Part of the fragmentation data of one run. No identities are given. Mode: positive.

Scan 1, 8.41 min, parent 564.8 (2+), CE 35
m 5–30 % at m/z 456.9, 530.2, 538.8, 705.3, 740.8, 930.4.
s > 30 % at m/z 465.6, 547.8, 556.4, 929.4.

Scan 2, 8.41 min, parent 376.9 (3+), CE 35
w ≤ 5 % at m/z 359.7, 458.0, 499.1, 508.0.
m 5–30 % at m/z 183.1, 200.0, 365.5, 466.4.
s > 30 % at m/z 457.0, 465.6.

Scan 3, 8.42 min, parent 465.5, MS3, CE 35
w ≤ 5 % at m/z 390.5, 439.5, 447.8.
m 5–30 % at m/z 399.6, 408.4, 416.9, 417.5, 448.5, 457.4.
s > 30 % at m/z 456.8.

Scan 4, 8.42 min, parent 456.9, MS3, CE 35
m 5–30 % at m/z 226.2, 316.0, 370.9, 397.3, 399.6, 419.7, 434.4, 439.1, 439.8.
s > 30 % at m/z 448.1.

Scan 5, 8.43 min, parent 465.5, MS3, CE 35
w ≤ 5 % at m/z 226.2, 370.9, 409.0.
m 5–30 % at m/z 399.5, 408.3, 417.1, 448.1, 457.5.
s > 30 % at m/z 456.8.

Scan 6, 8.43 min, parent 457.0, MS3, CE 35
m 5–30 % at m/z 297.3, 374.9, 390.7.
s > 30 % at m/z 371.0, 399.5, 408.9, 434.5, 439.1, 447.8, 448.5.

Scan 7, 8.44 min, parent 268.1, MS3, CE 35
w ≤ 5 % at m/z 184.0, 268.2.
m 5–30 % at m/z 252.3.
s > 30 % at m/z 212.1.

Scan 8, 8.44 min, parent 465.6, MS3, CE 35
w ≤ 5 % at m/z 393.2, 417.5, 459.9.
m 5–30 % at m/z 301.1, 336.4, 339.4, 408.3, 448.2, 457.5.
s > 30 % at m/z 456.9.

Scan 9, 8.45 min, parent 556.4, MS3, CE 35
w ≤ 5 % at m/z 328.2, 510.5.
m 5–30 % at m/z 200.1, 439.3, 465.5.
s > 30 % at m/z 457.1, 538.8, 547.5.

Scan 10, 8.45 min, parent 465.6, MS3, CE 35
w ≤ 5 % at m/z 226.1, 371.0, 381.3, 417.2, 434.4.
m 5–30 % at m/z 399.3, 408.4, 447.9, 457.9.
s > 30 % at m/z 456.9.

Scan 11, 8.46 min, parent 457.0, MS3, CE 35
m 5–30 % at m/z 226.2, 370.9, 399.5, 400.2, 408.3, 413.8, 430.1, 434.4.
s > 30 % at m/z 448.1, 448.9.

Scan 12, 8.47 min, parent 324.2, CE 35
w ≤ 5 % at m/z 313.2.
s > 30 % at m/z 268.2.

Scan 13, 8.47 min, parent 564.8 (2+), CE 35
m 5–30 % at m/z 457.1, 507.9, 539.3, 547.5, 912.6, 913.6, 930.7.
s > 30 % at m/z 465.5, 556.6, 929.6.

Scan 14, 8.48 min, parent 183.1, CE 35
w ≤ 5 % at m/z 177.2.
m 5–30 % at m/z 128.9.
s > 30 % at m/z 141.8, 146.9, 165.0.

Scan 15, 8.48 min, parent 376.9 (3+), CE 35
w ≤ 5 % at m/z 183.0, 359.7, 458.0, 499.6.
m 5–30 % at m/z 199.9, 365.5, 466.3, 508.1.
s > 30 % at m/z 457.0, 465.5.

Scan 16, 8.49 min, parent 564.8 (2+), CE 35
m 5–30 % at m/z 456.8, 466.5, 508.2, 547.4, 687.3, 912.6, 930.7.
s > 30 % at m/z 465.5, 556.5, 929.7.

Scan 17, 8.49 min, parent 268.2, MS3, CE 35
m 5–30 % at m/z 252.1.
s > 30 % at m/z 212.1.

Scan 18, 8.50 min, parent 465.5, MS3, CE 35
w ≤ 5 % at m/z 226.2, 353.6, 386.0, 390.8, 408.4.
m 5–30 % at m/z 399.3, 417.1, 448.1, 457.4.
s > 30 % at m/z 456.8.

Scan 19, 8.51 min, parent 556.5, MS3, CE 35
m 5–30 % at m/z 200.1, 448.3, 525.7, 526.4, 534.5, 539.3, 547.2.
s > 30 % at m/z 457.1.

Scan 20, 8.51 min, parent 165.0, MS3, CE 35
m 5–30 % at m/z 69.1, 110.7, 129.1, 146.2.
s > 30 % at m/z 147.0.

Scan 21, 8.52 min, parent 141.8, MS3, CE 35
w ≤ 5 % at m/z 114.0.
s > 30 % at m/z 97.9.

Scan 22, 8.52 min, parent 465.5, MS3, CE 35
w ≤ 5 % at m/z 226.2, 370.8, 399.3, 409.1, 439.0.
m 5–30 % at m/z 408.3, 447.8, 448.4, 457.9.
s > 30 % at m/z 457.0.

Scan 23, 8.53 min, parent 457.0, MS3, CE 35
m 5–30 % at m/z 226.2, 363.7, 371.0, 392.5, 399.4, 409.0, 440.0.
s > 30 % at m/z 434.6, 439.1, 447.9.

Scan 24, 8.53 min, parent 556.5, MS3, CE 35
w ≤ 5 % at m/z 437.4.
m 5–30 % at m/z 183.1, 258.3, 366.3, 448.0, 508.0, 539.0.
s > 30 % at m/z 456.8, 457.6, 547.4.

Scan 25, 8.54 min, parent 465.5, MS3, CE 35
w ≤ 5 % at m/z 317.0, 362.5, 399.3, 431.3, 439.3.
m 5–30 % at m/z 408.4, 413.4, 448.0, 457.6.
s > 30 % at m/z 456.8.

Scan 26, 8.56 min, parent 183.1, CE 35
w ≤ 5 % at m/z 176.7.
m 5–30 % at m/z 129.0.
s > 30 % at m/z 141.8, 146.8, 164.9.

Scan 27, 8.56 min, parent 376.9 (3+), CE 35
w ≤ 5 % at m/z 359.8, 371.1, 457.9.
m 5–30 % at m/z 183.1, 200.0, 365.5, 466.5, 508.1.
s > 30 % at m/z 457.0, 465.5.

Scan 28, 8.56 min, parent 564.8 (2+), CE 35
m 5–30 % at m/z 457.0, 466.6, 507.9, 547.2, 912.7, 930.7.
s > 30 % at m/z 465.5, 556.4, 557.1, 929.6.

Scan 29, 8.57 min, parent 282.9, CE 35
m 5–30 % at m/z 183.0, 256.5, 262.6, 265.2, 267.2, 276.9.
s > 30 % at m/z 200.1, 260.8, 269.8, 274.3.

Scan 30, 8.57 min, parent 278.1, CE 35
w ≤ 5 % at m/z 236.5, 242.8, 248.8, 255.0, 257.1.
m 5–30 % at m/z 251.5, 260.8.
s > 30 % at m/z 266.8, 272.6.

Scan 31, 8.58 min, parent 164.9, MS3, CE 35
w ≤ 5 % at m/z 69.0, 137.1.
m 5–30 % at m/z 110.9.
s > 30 % at m/z 128.9, 147.0.

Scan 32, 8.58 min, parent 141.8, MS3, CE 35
m 5–30 % at m/z 113.9.
s > 30 % at m/z 97.9.

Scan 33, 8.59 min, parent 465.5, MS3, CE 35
w ≤ 5 % at m/z 383.9.
m 5–30 % at m/z 371.0, 399.6, 408.3, 409.0, 416.9, 447.8, 448.4, 457.4.
s > 30 % at m/z 456.8.

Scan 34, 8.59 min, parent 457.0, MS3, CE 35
m 5–30 % at m/z 363.8, 370.7, 399.3, 405.0, 408.4, 434.7, 435.4, 439.5, 449.2.
s > 30 % at m/z 448.1.

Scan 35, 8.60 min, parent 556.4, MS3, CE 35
m 5–30 % at m/z 279.4, 290.6, 349.6, 448.9, 499.8, 534.9, 547.4.
s > 30 % at m/z 447.8, 456.8, 539.7.

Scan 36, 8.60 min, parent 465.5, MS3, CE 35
w ≤ 5 % at m/z 172.8, 191.3.
m 5–30 % at m/z 297.3, 354.4, 409.1, 414.1, 439.3, 447.9.
s > 30 % at m/z 456.8, 457.6.

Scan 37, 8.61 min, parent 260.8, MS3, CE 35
m 5–30 % at m/z 169.1, 200.1, 201.2, 204.1.
s > 30 % at m/z 182.9, 247.7, 252.1.

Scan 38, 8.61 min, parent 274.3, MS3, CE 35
w ≤ 5 % at m/z 130.0.
m 5–30 % at m/z 102.0, 183.1, 223.9, 262.7.
s > 30 % at m/z 258.3, 265.2.

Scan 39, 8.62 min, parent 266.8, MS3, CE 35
w ≤ 5 % at m/z 239.4, 245.0.
m 5–30 % at m/z 236.7.
s > 30 % at m/z 242.9, 245.9, 248.8, 255.0, 260.9.

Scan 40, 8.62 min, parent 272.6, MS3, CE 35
w ≤ 5 % at m/z 213.3, 245.4.
m 5–30 % at m/z 239.6, 247.9, 248.7, 254.8.
s > 30 % at m/z 243.0, 251.7, 260.9, 266.8.

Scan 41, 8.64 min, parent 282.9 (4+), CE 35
m 5–30 % at m/z 199.9, 269.9, 274.3, 304.9, 310.7, 338.9, 347.6.
s > 30 % at m/z 260.9, 371.4, 457.0.

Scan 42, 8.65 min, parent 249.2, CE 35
w ≤ 5 % at m/z 116.9, 161.0, 236.7, 240.6.
m 5–30 % at m/z 100.8, 114.8, 174.7, 231.1.
s > 30 % at m/z 172.9, 243.3.

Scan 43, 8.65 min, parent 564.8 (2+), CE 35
m 5–30 % at m/z 456.8, 466.4, 547.6, 557.4, 704.6, 912.6, 929.6, 930.7.
s > 30 % at m/z 465.5, 556.5.

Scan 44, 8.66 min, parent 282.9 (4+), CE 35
m 5–30 % at m/z 262.9, 265.2, 269.9, 274.2, 305.0, 310.9.
s > 30 % at m/z 260.9, 339.2, 371.5, 457.0.

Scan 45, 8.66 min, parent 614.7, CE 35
m 5–30 % at m/z 477.5, 534.7, 536.0, 585.7, 596.9.
s > 30 % at m/z 564.9, 565.7, 587.9, 605.7.

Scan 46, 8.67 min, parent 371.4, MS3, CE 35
w ≤ 5 % at m/z 226.2.
m 5–30 % at m/z 160.8, 166.1, 201.2, 334.5, 347.9, 355.2.
s > 30 % at m/z 183.0, 200.0, 359.8.

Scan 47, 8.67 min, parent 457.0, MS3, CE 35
w ≤ 5 % at m/z 431.0, 439.3.
m 5–30 % at m/z 306.4, 360.8, 396.5, 404.0, 409.7, 417.4.
s > 30 % at m/z 370.9, 448.0.

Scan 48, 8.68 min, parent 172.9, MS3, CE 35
m 5–30 % at m/z 58.7, 96.8.
s > 30 % at m/z 114.9, 116.4, 117.0.

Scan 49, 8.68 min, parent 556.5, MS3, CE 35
w ≤ 5 % at m/z 461.9.
m 5–30 % at m/z 183.0, 197.5, 200.1, 458.8, 512.8, 534.3.
s > 30 % at m/z 457.0, 539.2, 547.5.

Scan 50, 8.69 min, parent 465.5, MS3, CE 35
w ≤ 5 % at m/z 301.4, 361.7, 388.6, 400.3, 408.5, 417.2, 435.6.
m 5–30 % at m/z 399.7, 448.1.
s > 30 % at m/z 457.0.

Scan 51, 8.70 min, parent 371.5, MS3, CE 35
w ≤ 5 % at m/z 226.0.
m 5–30 % at m/z 166.0, 341.6, 347.6, 354.3, 360.5, 365.5.
s > 30 % at m/z 183.0, 200.0, 359.8.

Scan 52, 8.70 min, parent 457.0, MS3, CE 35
m 5–30 % at m/z 362.4, 366.3, 368.3, 399.4, 420.9.
s > 30 % at m/z 371.2, 434.5, 438.9, 447.9, 448.8.

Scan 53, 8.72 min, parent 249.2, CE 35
w ≤ 5 % at m/z 193.1.
m 5–30 % at m/z 114.2, 114.9, 116.9, 175.0, 231.0, 231.9, 235.0, 243.3.
s > 30 % at m/z 172.8.

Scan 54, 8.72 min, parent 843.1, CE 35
s > 30 % at m/z 395.3, 775.9.

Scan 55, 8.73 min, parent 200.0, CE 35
w ≤ 5 % at m/z 115.8, 129.0, 143.1, 176.8.
m 5–30 % at m/z 182.7, 191.1, 194.5.
s > 30 % at m/z 158.9.

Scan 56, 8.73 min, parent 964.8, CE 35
s > 30 % at m/z 501.5.

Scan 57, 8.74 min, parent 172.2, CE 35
w ≤ 5 % at m/z 88.8, 89.7, 105.2, 125.9, 142.1, 148.8.
m 5–30 % at m/z 147.5, 153.9, 166.1.
s > 30 % at m/z 130.9.

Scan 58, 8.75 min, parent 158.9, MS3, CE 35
w ≤ 5 % at m/z 112.7.
m 5–30 % at m/z 117.8.
s > 30 % at m/z 96.9, 114.9.

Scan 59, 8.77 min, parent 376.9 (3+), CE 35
w ≤ 5 % at m/z 183.1, 359.7, 498.8, 507.9.
m 5–30 % at m/z 200.0, 365.5.
s > 30 % at m/z 457.0, 465.5.

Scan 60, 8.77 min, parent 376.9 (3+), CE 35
w ≤ 5 % at m/z 359.6, 498.9, 508.1.
m 5–30 % at m/z 183.0, 200.1, 365.5, 456.8, 457.4, 466.4.
s > 30 % at m/z 465.5.

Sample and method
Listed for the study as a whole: food metagenome, blank sample
Mass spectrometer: LTQ-FT (Thermo Fisher Scientific)
Run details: organism: food metagenome; food: Pork hum
Data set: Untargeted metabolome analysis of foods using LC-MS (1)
